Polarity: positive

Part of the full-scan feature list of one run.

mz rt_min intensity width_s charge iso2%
699.357 10.74 5.3e1 11 - -
730.285 10.74 2.6e1 8 - -
126.962 10.74 1.2e1 3 - -
171.996 10.76 1.7e1 16 - -
142.992 10.76 1.3e1 4 - -
113.016 10.77 2.0e1 7 - -
617.233 10.77 1.3e1 9 - -
111.521 10.80 3.7e1 15 - -
182.978 10.80 3.2e1 6 - -
113.013 10.80 1.4e1 8 - -
159.966 10.81 2.4e1 4 - -
172.975 10.81 1.3e1 4 - -
143.959 10.82 3.5e1 4 - -
112.519 10.82 2.2e1 6 - -
128.951 10.82 5.7e1 28 - -
110.018 10.82 4.9e1 36 - -
100.012 10.82 1.5e1 4 - -
492.261 10.82 1.4e1 3 - -
111.984 10.84 2.5e1 7 - -
141.961 10.85 6.8e1 5 - -
140.998 10.86 2.4e1 6 - -
520.326 10.86 2.0e1 3 - -
101.068 10.86 1.6e1 4 - -
184.983 10.87 4.1e1 3 - -
520.268 10.87 2.3e1 12 - -
519.320 10.90 6.6e1 3 - -
145.926 10.91 1.5e1 6 - -
139.987 10.92 4.5e1 3 - -
241.884 10.92 4.3e1 33 - -
111.520 10.92 3.0e1 20 - -
169.976 10.93 1.6e1 4 - -
101.072 10.93 1.5e1 9 - -
154.991 10.93 3.1e1 4 - -
117.959 10.93 1.5e1 9 - -
186.963 10.94 6.6e1 14 - -
110.020 10.94 4.5e1 8 - -
278.218 10.94 2.1e1 2 - -
113.017 10.96 2.6e1 27 - -
100.011 10.97 1.8e1 6 - -
186.960 10.98 5.7e1 10 - -
172.982 10.98 1.6e1 5 - -
303.881 10.98 1.3e1 4 - -
115.966 10.99 3.7e1 24 - -
143.960 11.02 4.1e1 11 - -
169.976 11.02 1.7e1 3 - -
278.216 11.03 1.5e1 5 - -
130.964 11.04 4.3e1 4 - -
505.254 11.04 3.1e1 9 - -
101.070 11.04 1.3e1 3 - -
110.017 11.05 4.8e1 6 - -
142.984 11.05 2.0e1 6 - -
159.966 11.08 1.5e1 5 - -
128.954 11.09 5.5e1 4 - -
145.959 11.09 2.1e1 6 - -
112.964 11.10 1.7e1 4 - -
258.891 11.10 1.7e1 7 - -
479.293 11.12 3.2e1 6 - -
112.959 11.15 2.0e1 7 - -
558.170 11.15 1.6e1 8 - -
156.984 11.15 1.4e1 6 - -
258.888 11.15 1.6e1 5 - -
169.979 11.15 1.6e1 13 - -
128.952 11.16 5.3e1 12 - -
143.958 11.16 4.5e1 10 - -
111.982 11.17 1.7e1 5 - -
165.988 11.18 2.0e1 7 - -
156.967 11.18 1.9e1 5 - -
184.988 11.19 4.9e1 18 - -
577.271 11.19 1.3e1 5 - -
101.070 11.19 1.3e1 5 - -
140.996 11.20 2.8e1 10 - -
487.252 11.21 2.2e1 3 - -
145.957 11.23 2.6e1 2 - -
579.281 11.24 5.0e1 4 - -
126.962 11.25 1.2e1 10 - -
580.272 11.26 2.2e1 6 - -
506.256 11.26 1.4e1 5 - -
637.197 11.26 1.2e1 4 - -
141.961 11.27 6.8e1 7 - -
143.962 11.27 4.3e1 13 - -
139.989 11.28 6.0e1 24 - -
184.990 11.29 3.7e1 4 - -
113.964 11.30 6.4e1 5 - -
111.522 11.30 3.4e1 9 - -
523.298 11.31 3.1e1 5 - -
100.013 11.31 1.7e1 18 - -
156.965 11.32 1.5e1 5 - -
469.234 11.33 3.4e1 2 - -
542.326 11.33 2.7e1 5 - -
101.072 11.33 1.6e1 9 - -
186.960 11.34 5.9e1 14 - -
139.986 11.34 5.3e1 8 - -
143.960 11.34 4.6e1 4 - -
633.200 11.34 2.5e1 9 - -
528.240 11.34 1.7e1 12 - -
156.991 11.34 1.5e1 4 - -
505.267 11.37 4.2e1 7 - -
111.518 11.37 2.7e1 4 - -
100.010 11.37 1.9e1 11 - -
117.962 11.37 1.3e1 3 - -
527.238 11.37 5.2e1 13 - -
537.309 11.37 3.4e1 6 - -
497.306 11.37 1.5e1 5 - -
619.257 11.38 1.6e1 6 - -
184.985 11.39 4.4e1 18 - -
130.967 11.39 4.1e1 29 - -
488.249 11.39 2.5e1 4 - -
500.268 11.39 1.6e1 5 - -
142.990 11.39 1.3e1 7 - -
542.318 11.40 3.6e1 5 - -
287.628 11.40 2.6e1 6 - -
452.236 11.41 2.4e1 9 - -
165.982 11.41 1.7e1 5 - -
165.988 11.42 1.8e1 10 - -
139.989 11.43 5.6e1 18 - -
186.963 11.44 5.9e1 11 - -
113.017 11.45 2.5e1 9 - -
559.182 11.45 1.6e1 3 - -
223.993 11.45 1.6e1 3 - -
287.621 11.45 1.4e1 4 - -
470.239 11.45 1.3e1 3 - -
538.306 11.46 3.5e1 7 - -
143.956 11.46 3.4e1 4 - -
112.516 11.46 2.2e1 4 - -
101.067 11.46 1.3e1 7 - -
507.269 11.47 2.1e1 5 - -
140.952 11.48 1.3e1 3 - -
159.968 11.48 2.0e1 3 - -
336.263 11.49 2.1e1 8 - -
637.188 11.49 1.4e1 3 - -
633.194 11.50 3.2e1 7 - -
568.240 11.50 2.3e1 5 - -
635.187 11.51 3.3e1 5 - -
532.344 11.51 2.9e1 8 - -
182.975 11.52 4.0e1 4 - -
156.976 11.52 1.7e1 5 - -
538.298 11.53 3.2e1 5 - -
261.222 11.53 2.9e1 11 - -
101.071 11.53 1.5e1 3 - -
113.014 11.53 2.6e1 6 - -
112.515 11.53 2.1e1 5 - -
145.953 11.53 2.0e1 9 - -
115.965 11.54 3.6e1 42 - -
601.257 11.54 2.4e1 6 - -
580.295 11.54 2.3e1 4 - -
333.242 11.56 5.7e1 21 - -
469.233 11.56 5.4e1 5 1 -
143.961 11.56 4.2e1 8 - -
241.889 11.56 2.8e1 6 - -
523.296 11.56 2.6e1 4 - -
528.245 11.56 1.3e1 5 - -
469.241 11.57 5.0e1 6 1 -
111.981 11.57 1.6e1 13 - -
480.301 11.57 1.3e1 3 - -
169.977 11.58 1.9e1 6 - -
337.267 11.59 2.7e1 6 - -
112.519 11.59 2.1e1 5 - -
559.184 11.59 1.8e1 9 - -
334.243 11.59 1.7e1 8 - -
112.963 11.59 2.0e1 4 - -
452.242 11.59 1.5e1 2 - -
126.965 11.60 1.3e1 2 - -
619.261 11.62 2.1e1 6 - -
117.963 11.62 1.5e1 10 - -
140.995 11.63 3.4e1 6 - -
156.987 11.63 1.8e1 4 - -
101.068 11.63 1.4e1 3 - -
580.282 11.64 2.2e1 4 - -
143.965 11.64 3.9e1 3 - -
261.225 11.65 3.1e1 4 - -
165.984 11.66 1.9e1 8 - -
336.265 11.66 1.8e1 8 - -
241.885 11.67 4.3e1 12 - -
157.994 11.67 1.3e1 3 - -
542.320 11.68 2.9e1 4 - -
580.309 11.68 1.4e1 4 - -
561.194 11.69 2.7e1 4 - -
101.072 11.69 1.7e1 4 - -
354.280 11.69 2.8e1 4 - -
505.259 11.69 2.4e1 3 - -
633.201 11.69 1.5e1 6 - -
182.972 11.70 5.0e1 21 - -
507.265 11.70 2.5e1 7 - -
337.275 11.71 3.3e1 11 - -
156.987 11.71 1.5e1 3 - -
125.968 11.71 1.3e1 5 - -
130.970 11.73 3.4e1 6 - -
128.953 11.74 4.5e1 54 - -
279.229 11.74 3.8e1 5 - -
140.955 11.74 1.3e1 4 - -
112.519 11.76 2.2e1 7 - -
169.976 11.76 1.5e1 3 - -
633.187 11.76 1.4e1 5 - -
117.965 11.77 1.8e1 5 - -
579.280 11.80 4.1e1 9 - -
115.967 11.80 3.6e1 7 - -
145.952 11.80 2.8e1 3 - -
522.285 11.80 3.9e1 6 1 -
223.988 11.81 1.7e1 4 - -
256.898 11.83 1.2e1 4 - -
